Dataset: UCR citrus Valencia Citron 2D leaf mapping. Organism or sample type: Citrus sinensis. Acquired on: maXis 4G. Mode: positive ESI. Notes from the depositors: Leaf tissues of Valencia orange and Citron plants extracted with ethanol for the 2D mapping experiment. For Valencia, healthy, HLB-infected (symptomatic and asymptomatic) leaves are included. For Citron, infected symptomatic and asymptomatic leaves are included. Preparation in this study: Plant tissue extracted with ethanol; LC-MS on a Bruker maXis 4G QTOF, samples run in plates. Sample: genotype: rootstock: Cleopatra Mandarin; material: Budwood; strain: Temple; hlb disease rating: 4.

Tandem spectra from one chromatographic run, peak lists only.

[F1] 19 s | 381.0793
strong (>30%): 381.0799
weak (<5%): 86.0279 115.0505 116.0699 117.0773 118.0902 126.0951 130.0889 133.0626 136.0727 144.1004 145.0505 159.0614 187.1062 192.0291 201.0194 202.1095 203.0329 217.0434 235.0331 236.1498 246.0580 247.0295 250.0628 263.0658 264.0188 264.0637 273.0209 278.0759 296.0795 307.0055 317.0797 337.0647 367.7017 379.1435

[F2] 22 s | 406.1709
strong (>30%): 150.0918 168.1027 215.0165
medium (5-30%): 121.0647 135.0683 151.0941 300.1459

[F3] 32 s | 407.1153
strong (>30%): 407.1183
medium (5-30%): 113.0325 123.0455 144.1020 221.0978 363.1273 364.1223 405.1161 405.1920
weak (<5%): 121.0526 126.0631 152.0291 153.0560 153.1111 163.0239 163.1133 189.0787 193.1172 203.0801 210.0754 223.0414 255.0736 264.0305 268.1138 287.6948 321.1216 323.0437 324.1107 349.0509 355.0727 364.1490 379.0817 387.1953 403.0593 404.0159 405.0762

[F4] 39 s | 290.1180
strong (>30%): 200.0866 274.0933 290.1164
medium (5-30%): 85.0257 110.0599 141.0121 142.0852 146.0760 157.1307 158.1281 185.0645 188.0915 201.0940 202.0985 203.0491 214.0712 232.0847 243.1013 244.0728 246.1272 275.0958 288.1139
weak (<5%): 81.0346 100.0756 128.0383 187.0589 273.0641

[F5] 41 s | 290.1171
strong (>30%): 200.0854 274.0921 290.1163
medium (5-30%): 141.0121 142.0860 188.0911 201.0884 202.0981 244.0774 246.1287 250.0919

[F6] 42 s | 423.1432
strong (>30%): 172.0436 423.1421
medium (5-30%): 171.0111 173.0466 177.0540 214.0562 244.0635 259.0757 260.0587 261.0870 377.1348 421.1324
weak (<5%): 85.0288 127.0225 140.0707 145.0237 151.0422 180.0660 182.0838 198.0592 212.0338 213.0664 215.0816 229.0776 240.0657 245.0639 246.0724 301.0851 303.1012

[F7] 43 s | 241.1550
strong (>30%): 241.1559
medium (5-30%): 112.0433 159.0469 164.0371 189.0553 213.0342 214.9894 231.0199 234.7348
weak (<5%): 104.0718 116.0748 127.0384 131.0498 141.0100 151.0385 152.0323 172.0487 178.0865 181.0307 186.9710 187.0395 195.1273 196.0939 198.0769 203.9770 207.0568 212.0795 216.9845 222.0197 223.1185 224.0576 224.1181 226.1602 227.0668 228.0821 232.0169

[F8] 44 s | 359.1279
strong (>30%): 196.0972 238.1087
medium (5-30%): 107.0488 110.0612 123.0686 129.1073 137.0586 145.0490 147.0410 151.0436 239.1108 281.0733 316.1364 357.1628
weak (<5%): 125.0790 127.0835 137.9909 141.0534 141.0721 145.0629 156.0690 177.0727 179.0921 187.0173 193.0600 195.0699 222.9656 241.0661 270.1129 300.1162 321.1043 339.0339

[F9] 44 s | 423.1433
strong (>30%): 171.0105 172.0437 177.0550 212.0355 421.1306 423.1431
medium (5-30%): 89.9201 109.0330 124.0435 127.0208 127.0494 128.0245 133.0616 138.0591 143.0147 170.0309 180.0679 182.0269 197.9670 201.0105 204.0712 213.0722 234.9970 240.0720 244.0634 259.0702 260.0639 261.0576 261.0981 262.0443 275.1081 290.7000 291.0677 301.0826 302.1260 387.0990

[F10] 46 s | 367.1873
strong (>30%): 160.0739 166.0865 260.1052 365.1233 367.1923
medium (5-30%): 116.0703 120.0802 123.0808 130.0483 130.0671 130.9478 155.0800 158.0635 159.0014 167.0143 169.0813 169.1183 175.0856 191.0552 193.1016 204.1189 213.1344 216.0869 232.0576 236.9928 243.0539 243.0804 248.1315 249.0676 279.1057 307.0454 321.0209 322.1260 323.1262 324.0859 347.1412

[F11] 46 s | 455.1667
strong (>30%): 166.0868 176.0718 207.1136 455.1678
medium (5-30%): 120.0829 121.0814 146.0590 147.0647 150.0528 163.0338 164.0699 167.0891 188.0704 189.1001 192.0428 206.1006 230.1010 306.0900 309.0437 345.1685 394.0653 394.1151 395.1096
weak (<5%): 81.0345 121.0291 122.0598 130.0883 163.0083 189.0399 229.0824 237.0302 261.0898 264.0623 274.0914 295.1376 387.1147

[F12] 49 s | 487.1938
strong (>30%): 120.0815 160.0592 166.0869
medium (5-30%): 116.0729 167.0892 259.0978 305.0734
weak (<5%): 131.0531 158.0609 224.0555 323.0812

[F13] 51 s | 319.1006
strong (>30%): 319.1016
medium (5-30%): 89.0588 112.9924 116.0705 129.0784 138.0925 145.0535 156.0131 157.0487 160.0582 167.0827 170.9770 173.9978 175.1152 179.0541 185.0363 194.0316 197.0852 212.1508 213.9779 214.0482 234.9929 238.0708 259.1073 267.1024 273.0904 278.0879 280.0504 288.0800 289.0544 293.9981 299.0971 299.1813 317.0850 317.1161 317.1686

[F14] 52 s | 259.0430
strong (>30%): 229.0504 259.0433
medium (5-30%): 145.0636 155.0893 171.0834 173.0602 175.0786 188.0607 189.0558 199.0794 201.0542 203.0353 205.0502 207.0357 213.0553 215.0706 217.0499 217.0888 218.0588 227.0702 228.0767 231.1079 243.1024 244.0677 244.1216 249.0450 250.0237
weak (<5%): 143.0716 161.0306 176.0359 183.0443 195.0649 231.0639 231.9736 247.0655 251.0363

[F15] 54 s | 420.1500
strong (>30%): 418.1338
medium (5-30%): 108.0811 152.0695 374.1484 420.1483
weak (<5%): 170.0807 268.0817 400.1285

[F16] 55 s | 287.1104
strong (>30%): 287.1116
medium (5-30%): 123.0504 156.0656 165.0524 167.0701 184.0606 202.0675
weak (<5%): 102.9708 111.0426 126.0882 129.0560 138.0560 139.0253 140.0485 147.0431 157.0497 168.0694 179.0315 187.0712 188.0331 195.1765 219.0107 224.0562 232.0595 238.9598 241.0371 245.1162 253.0823 262.1329 266.0541 268.9625 271.0627 271.1939 275.0556 277.0327 279.0359

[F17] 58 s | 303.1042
strong (>30%): 303.1037
medium (5-30%): 259.0972 260.1106 301.1271
weak (<5%): 111.0533 124.0369 131.0815 141.0633 145.0110 149.0564 153.0383 153.0517 156.0685 182.0840 197.1227 203.0545 205.0473 210.0922 213.0722 214.0419 231.0665 243.0948 249.0295 258.0701 259.0602 267.0337 269.0271 270.0581 281.0616 285.1134 292.9564 294.0488 296.0742 299.0533 301.0584 301.1096

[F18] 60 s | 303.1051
strong (>30%): 301.1252 303.1064
medium (5-30%): 259.0951

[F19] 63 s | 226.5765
strong (>30%): 121.0281 131.0487 159.0455 167.0760 175.0407 213.0535 214.0601
medium (5-30%): 127.0546 128.0703 136.0409 136.0772 145.0287 145.1026 147.0414 148.0522 149.0625 158.0785 162.0546 174.9855 177.0043 179.0278 179.1140 180.1067 182.1340 184.9764 186.0656 191.0402 192.0397 193.0312 193.0513 194.9142 195.0157 205.0406 207.0865 211.0802 216.0329

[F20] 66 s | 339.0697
strong (>30%): 339.0668
medium (5-30%): 81.0326 85.0287 97.0304 105.0170 127.0391 145.0509 159.0234 167.0736 180.0666 219.0518 231.0520 249.0606 263.0583 277.0592 295.0707 296.0753 307.0594 307.1006 325.1159 337.0957
weak (<5%): 143.0722 176.1266 178.0565 189.0383 195.0904 207.0896 207.1210 236.0680 237.0265 238.9979 249.0261 259.0459 281.1222 289.0733 337.1456

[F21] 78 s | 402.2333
strong (>30%): 195.1251 298.0909 400.1585 402.2346
medium (5-30%): 87.0476 99.0516 121.0639 124.0386 133.0869 136.0376 138.0567 145.0262 145.0482 147.0446 152.1057 154.0482 177.0580 178.0590 180.1024 197.1299 198.0632 213.0913 216.9797 226.0542 237.0352 237.1098 245.0779 261.0760 268.0837 289.0165 300.2017 311.1262 317.1288 345.1407 355.1522 359.1253

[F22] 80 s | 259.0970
strong (>30%): 259.0967
medium (5-30%): 129.1022 189.0561 205.0513 217.0437 229.0531 241.1279
weak (<5%): 99.0817 128.1071 129.9852 131.0497 144.0804 145.0614 147.0443 157.0662 160.0746 184.0891 189.0347 195.0556 199.0282 201.0582 205.0820 209.0414 211.0644 213.0523 216.0621 226.0651 227.0733 228.0741 237.0572 239.0682 242.1028 243.0633 244.0764 250.0581 251.0699

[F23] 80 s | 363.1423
strong (>30%): 278.1140 361.1090
medium (5-30%): 86.0374 116.0761 137.0568 260.1064 280.1241 304.0924 305.0952 317.1202 363.1462
weak (<5%): 86.0950 113.0633 131.0682 147.0447 199.1107 202.1076 231.0541 275.1101 279.1207

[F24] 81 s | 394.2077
strong (>30%): 232.0973
medium (5-30%): 189.0788 190.0849 233.0998 308.1690 394.2102

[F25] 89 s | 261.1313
strong (>30%): 261.1319
medium (5-30%): 99.0470 177.0116 201.0636 205.0547 216.0424 218.0526 218.0903 221.0812 227.0761 229.0532 230.0490 240.0812 240.1021 243.1001 245.0802 259.0956
weak (<5%): 86.0979 123.0120 128.0730 155.1211 172.0503 177.0551 186.0425 188.0504 191.0808 206.0105 207.0967 207.1367 214.0568 215.0638 222.0283 226.9952 243.0633 244.0808 246.0618

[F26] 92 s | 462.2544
strong (>30%): 283.1753 462.2540
medium (5-30%): 89.0592 133.0873 177.1142 265.1430 284.1761 460.1794
weak (<5%): 460.2269

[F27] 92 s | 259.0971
strong (>30%): 259.0977
medium (5-30%): 189.0520 205.0500 227.0731 229.0480 230.0517 244.0715
weak (<5%): 97.0320 121.0676 129.1018 133.0715 137.0237 142.0771 146.0371 157.1010 161.0598 162.0359 167.0661 171.0792 177.0087 177.0522 181.8783 185.0826 202.0596 205.1133 217.0456 219.0871 228.0693 228.9663 230.0795 231.0573 235.0594 241.0829 243.0663 243.0971 249.0608

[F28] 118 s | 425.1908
strong (>30%): 85.0304 127.0390 176.0696 203.0526
medium (5-30%): 86.0677 97.0230 121.0640 133.1028 141.0927 145.0266 145.0554 147.0389 147.0970 151.1213 156.0705 159.1017 174.0601 181.0803 185.0350 193.1522 209.1561 213.0496 223.0965 234.1257 245.1200 251.1540 285.1039 285.1357 300.1959 303.1115 304.1159 365.1755 366.1781 423.0894 423.1528 423.2163

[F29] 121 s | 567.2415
strong (>30%): 259.1193 481.2041 567.2410
medium (5-30%): 227.1629 260.1218 284.1164 302.1259 421.1762 439.1839 463.1888 482.2130
weak (<5%): 132.0466 230.0914 315.0837 319.1494 440.1826 564.2088 565.2103

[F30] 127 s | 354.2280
strong (>30%): 130.0877 354.2276
medium (5-30%): 85.0298 109.0287 119.0522 131.0906 145.0506 149.0592 152.0694 177.0578 179.1048 181.0846 188.0622 192.0646 194.0609 201.0541 202.0988 206.0360 217.1402 232.0587 245.1157 250.0570 260.1357 261.0067 280.1736 290.0621 292.0800 313.1512 317.0524 318.1277 319.0642 332.0758 335.1369 337.0713 352.1522 352.2337

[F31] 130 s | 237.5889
strong (>30%): 127.0331 203.0705 230.0956
medium (5-30%): 147.0425 175.0390 186.1064 187.0390 204.0730

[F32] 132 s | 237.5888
strong (>30%): 186.1053 203.0698 230.0968
medium (5-30%): 91.0557 107.0873 127.0330 128.0320 147.0434 147.1196 150.0991 167.1071 175.0374 177.0052 183.0781 187.0348 187.1026 207.0443 211.0753 219.0701 219.1058 221.0016 227.0612
weak (<5%): 86.0050 143.0266 145.0674 189.0863 193.0937 195.0546 214.0603 223.1628 231.0573

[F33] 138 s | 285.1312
strong (>30%): 285.1321
medium (5-30%): 243.0537
weak (<5%): 93.0712 121.0296 121.1087 124.0727 131.0499 133.0655 153.0244 154.0656 159.0224 159.0691 159.1154 163.0466 166.0544 173.0595 177.1292 184.0604 185.0150 185.0517 188.0711 196.0513 201.0552 211.0077 211.0558 215.0525 226.0514 226.1922 240.0545 245.1337 251.0186 258.0544 258.0791 270.0421 272.0503 273.0483

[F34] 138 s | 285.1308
strong (>30%): 285.1317
medium (5-30%): 187.0666 215.0607 243.0517 258.0845 271.0531
weak (<5%): 84.0828 105.0744 113.0544 156.0805 163.0552 170.0663 172.0412 173.1443 174.0533 185.0494 198.0561 199.0644 202.0524 214.0550 216.0631 224.0824 226.0498 230.0813 239.0675 240.0683 242.0504 253.9926 256.0555 257.1047 259.0728 265.1502 265.1793 268.0627 272.0907 283.0346

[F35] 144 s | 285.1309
strong (>30%): 285.1316
medium (5-30%): 95.0873 116.0632 120.0890 125.0687 173.1352 220.0603 227.0732 229.1188 230.0900 237.0297 242.0848 251.0898 257.1712 268.1960 283.2011
weak (<5%): 81.0665 111.0436 131.0484 131.0877 155.0572 158.9999 169.0229 170.9997 180.0919 186.9734 195.0143 205.1224 220.1197 224.0545 245.0823 247.2587 261.0995 274.0774 277.0506 277.1001

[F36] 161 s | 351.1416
strong (>30%): 247.1317 271.0615 351.1402
medium (5-30%): 85.0295 111.0805 127.0002 127.0401 139.0841 151.0769 162.0864 209.1179 231.0485 237.0273 248.1404 265.1450 272.0635 273.0688 309.0621 313.1299 318.0656 327.0759 331.1461 332.0706 341.0550 349.1519
weak (<5%): 105.0324 211.0524 225.0955 247.0493 295.1135 317.0743 329.0612

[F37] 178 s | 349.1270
strong (>30%): 164.0704 182.0795 347.0793 349.1264
medium (5-30%): 108.0793 113.0054 127.0029 130.0942 137.0629 149.0978 158.0758 158.9772 161.0600 166.0440 179.0045 183.0775 201.1280 206.0190 227.0975 245.0308 245.1132 248.1298 257.1335 263.1145 269.1160 298.1036 299.0879 302.0497 302.0981 328.0460 329.1166 329.1573 331.1915 332.0652 333.0947 347.0422

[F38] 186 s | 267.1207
strong (>30%): 267.1211
medium (5-30%): 93.0718 95.0857 96.0883 105.0334 119.0847 124.0490 158.1109 160.1225 162.0182 174.9678 191.1461 199.0450 235.0681 241.0967 242.1267 249.1120 251.1216 257.0712 261.0226 263.0065
weak (<5%): 98.9768 121.1028 145.0485 165.0677 169.0080 173.0144 182.0709 187.0355 189.0696 203.1137 215.0860 221.0073 223.0759 252.0869

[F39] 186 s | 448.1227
strong (>30%): 157.0658 200.0697
medium (5-30%): 85.0266 121.1033 127.0426 128.0610 129.0719 131.0784 145.0643 153.0546 158.0686 161.0100 165.0917 166.0840 189.0468 201.0766 234.0947 285.0985 285.1754 304.0650 327.1192 362.1225 386.1171 405.1356 413.2123
weak (<5%): 81.0705 119.0540 167.1100 173.1304 202.0595 218.0524 220.1374 231.0479 247.0929 259.0968 271.0344

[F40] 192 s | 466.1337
strong (>30%): 289.0585 304.0813 466.1326
medium (5-30%): 177.0549 198.1913 203.0662 243.0522 271.0495 290.0576 303.1237 305.0850 464.1505
weak (<5%): 213.0396 215.0581 259.0446 285.2292 285.7274 295.1455 313.1948 419.1391 454.6854 460.1680
